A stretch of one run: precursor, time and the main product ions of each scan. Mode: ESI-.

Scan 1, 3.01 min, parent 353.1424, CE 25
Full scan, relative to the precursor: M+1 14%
# m/e	norm. int.
88.039	0.06
89.043	0.01
99.925	0.10
100.933	0.01
115.920	0.07
116.928	0.27
309.154	0.03
323.132	0.01
341.143	0.04
353.143	1.00

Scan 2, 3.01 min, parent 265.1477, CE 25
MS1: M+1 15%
# m/e	norm. int.
96.959	0.06
265.148	1.00

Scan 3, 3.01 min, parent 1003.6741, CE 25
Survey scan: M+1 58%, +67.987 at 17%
# m/e	norm. int.
196.037	0.05
214.048	0.02
283.264	0.66
283.301	0.01
301.229	0.02
412.194	0.01
480.309	1.00

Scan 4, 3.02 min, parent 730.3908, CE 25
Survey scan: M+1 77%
# m/e	norm. int.
99.925	0.55
115.920	0.55
116.928	0.27
229.206	0.10
292.040	0.08
301.221	0.09
403.158	1.00
409.148	0.09
417.139	0.09
427.158	0.83

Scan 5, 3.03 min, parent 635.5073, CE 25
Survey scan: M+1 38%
# m/e	norm. int.
158.872	0.01
227.984	0.01
255.233	0.26
256.237	0.01
281.248	0.03
379.267	0.02
635.508	1.00

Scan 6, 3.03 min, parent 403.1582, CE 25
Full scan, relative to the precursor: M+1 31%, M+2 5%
# m/e	norm. int.
99.925	0.72
100.933	0.10
115.920	0.42
116.928	0.42
253.017	0.10
266.025	0.07
292.041	0.05
385.148	0.14
399.127	0.09
403.158	1.00

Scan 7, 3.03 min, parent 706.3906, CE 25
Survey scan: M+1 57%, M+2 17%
# m/e	norm. int.
99.925	0.25
115.920	0.17
116.928	0.12
253.017	0.05
266.025	0.04
292.040	0.03
385.147	0.06
399.127	0.06
403.158	1.00
417.138	0.09

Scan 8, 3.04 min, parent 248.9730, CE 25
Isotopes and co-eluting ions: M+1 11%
# m/e	norm. int.
112.985	0.02
248.973	1.00

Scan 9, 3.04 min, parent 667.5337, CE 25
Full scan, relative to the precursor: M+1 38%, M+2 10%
# m/e	norm. int.
255.233	1.00
256.236	0.04
429.304	0.01
667.534	0.37

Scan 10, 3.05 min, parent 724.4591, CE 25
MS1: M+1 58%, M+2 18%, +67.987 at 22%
# m/e	norm. int.
99.925	0.16
157.967	0.08
255.233	0.28
358.181	0.05
396.196	0.05
412.193	0.05
414.208	0.05
480.309	0.04
651.431	0.20
724.459	1.00

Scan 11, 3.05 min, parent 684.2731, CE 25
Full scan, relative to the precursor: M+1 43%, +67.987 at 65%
# m/e	norm. int.
112.984	0.10
196.037	0.05
283.264	0.43
480.227	0.03
480.309	1.00
480.390	0.03
502.291	0.04
548.292	0.23
616.266	0.02
624.319	0.03

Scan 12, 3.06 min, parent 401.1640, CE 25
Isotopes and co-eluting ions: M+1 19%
# m/e	norm. int.
97.930	0.79
98.938	0.05
113.925	0.50
114.933	0.42
251.023	0.11
264.031	0.07
301.210	0.07
383.155	0.10
397.134	0.08
401.164	1.00

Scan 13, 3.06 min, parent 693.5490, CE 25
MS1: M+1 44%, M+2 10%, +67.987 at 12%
# m/e	norm. int.
255.233	0.12
281.248	1.00
282.252	0.05
693.549	0.13

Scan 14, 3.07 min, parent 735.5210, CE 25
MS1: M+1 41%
# m/e	norm. int.
166.879	0.01
255.233	1.00
256.236	0.04
301.237	0.01
429.304	0.02
667.534	0.81

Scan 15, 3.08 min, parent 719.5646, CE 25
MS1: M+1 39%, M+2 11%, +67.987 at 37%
# m/e	norm. int.
281.248	1.00
282.252	0.04
719.566	0.09

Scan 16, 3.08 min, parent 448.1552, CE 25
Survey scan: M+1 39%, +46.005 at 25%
# m/e	norm. int.
99.925	0.92
100.933	0.10
115.920	1.00
116.928	0.13
144.923	0.35
226.969	0.09
358.170	0.06
403.158	0.55
404.177	0.20
417.138	0.07

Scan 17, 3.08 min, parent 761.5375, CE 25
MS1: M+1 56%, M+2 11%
# m/e	norm. int.
77.061	0.01
255.233	0.20
281.248	1.00
282.253	0.06
301.222	0.02
579.222	0.01
693.410	0.01
693.550	0.37
693.689	0.01
761.530	0.05

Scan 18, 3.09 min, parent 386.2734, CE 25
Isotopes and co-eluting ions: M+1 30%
# m/e	norm. int.
93.903	0.01
110.942	0.01
148.043	0.32
280.264	0.03
294.281	0.07
301.227	0.03
338.270	0.20
338.314	0.02
342.285	0.02
386.278	1.00

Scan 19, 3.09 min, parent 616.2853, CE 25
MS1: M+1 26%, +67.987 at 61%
# m/e	norm. int.
112.984	0.03
120.075	0.01
196.036	0.05
283.228	0.02
283.264	0.46
301.207	0.01
480.309	1.00
480.390	0.02
502.286	0.02
548.291	0.22

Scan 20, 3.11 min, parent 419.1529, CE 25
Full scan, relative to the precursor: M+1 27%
# m/e	norm. int.
99.925	0.25
115.920	0.89
116.927	0.37
279.232	0.09
283.265	0.36
301.213	0.19
383.134	0.10
391.218	0.10
401.143	0.58
419.153	1.00

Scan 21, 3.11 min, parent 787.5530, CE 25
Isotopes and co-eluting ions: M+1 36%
# m/e	norm. int.
79.952	0.01
255.233	0.07
274.948	0.01
281.249	1.00
282.251	0.05
531.186	0.03
542.963	0.01
713.386	0.01
719.565	0.29

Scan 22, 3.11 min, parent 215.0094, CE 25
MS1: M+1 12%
# m/e	norm. int.
215.009	1.00
215.048	0.01
215.058	0.01
215.127	0.01

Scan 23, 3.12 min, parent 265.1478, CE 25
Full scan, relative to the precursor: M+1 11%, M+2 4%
# m/e	norm. int.
96.959	0.06
265.148	1.00

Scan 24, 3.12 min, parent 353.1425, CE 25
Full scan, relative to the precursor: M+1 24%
# m/e	norm. int.
88.039	0.01
99.925	0.12
100.932	0.01
115.920	0.08
116.928	0.28
228.098	0.01
301.230	0.01
309.154	0.03
341.142	0.04
353.143	1.00

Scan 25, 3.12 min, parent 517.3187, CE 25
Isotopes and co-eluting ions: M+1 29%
# m/e	norm. int.
113.023	0.17
117.035	0.07
187.041	0.05
201.057	0.04
255.232	0.31
301.225	0.07
397.276	0.22
427.287	0.18
457.298	0.23
517.319	1.00

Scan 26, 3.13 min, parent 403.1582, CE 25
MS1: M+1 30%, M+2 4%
# m/e	norm. int.
99.925	0.70
100.932	0.10
115.920	0.42
116.928	0.39
253.017	0.10
266.025	0.06
292.042	0.05
385.148	0.12
399.127	0.09
403.158	1.00

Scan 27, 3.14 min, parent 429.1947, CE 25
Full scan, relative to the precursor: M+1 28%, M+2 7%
# m/e	norm. int.
99.925	0.23
100.932	0.08
115.920	1.00
116.927	0.16
172.954	0.13
255.232	0.02
301.216	0.02
355.157	0.02
381.176	0.03
425.144	0.05

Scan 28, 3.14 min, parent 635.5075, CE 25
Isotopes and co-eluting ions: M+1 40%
# m/e	norm. int.
110.952	0.02
226.760	0.03
255.233	0.25
256.234	0.02
281.248	0.05
301.221	0.03
379.269	0.02
397.282	0.01
471.291	0.01
635.507	1.00

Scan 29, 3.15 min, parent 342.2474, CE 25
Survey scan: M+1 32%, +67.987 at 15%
# m/e	norm. int.
87.887	0.55
112.918	0.53
197.239	0.52
229.216	1.00
342.245	0.89

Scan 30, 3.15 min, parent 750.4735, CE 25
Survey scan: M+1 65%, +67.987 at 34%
# m/e	norm. int.
99.924	0.10
157.967	0.06
255.232	0.16
281.249	0.19
301.206	0.05
412.193	0.05
422.210	0.05
438.207	0.06
677.449	0.16
750.474	1.00

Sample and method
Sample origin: Mus musculus
Instrument: Thermo Q Exactive Plus Orbitrap
Material: liver
Treatment: 24 h fasting then N-acetylcysteine
Genotype: wild type
Method: negative mode, reversed phase C18
Time: 3 h NAC
Run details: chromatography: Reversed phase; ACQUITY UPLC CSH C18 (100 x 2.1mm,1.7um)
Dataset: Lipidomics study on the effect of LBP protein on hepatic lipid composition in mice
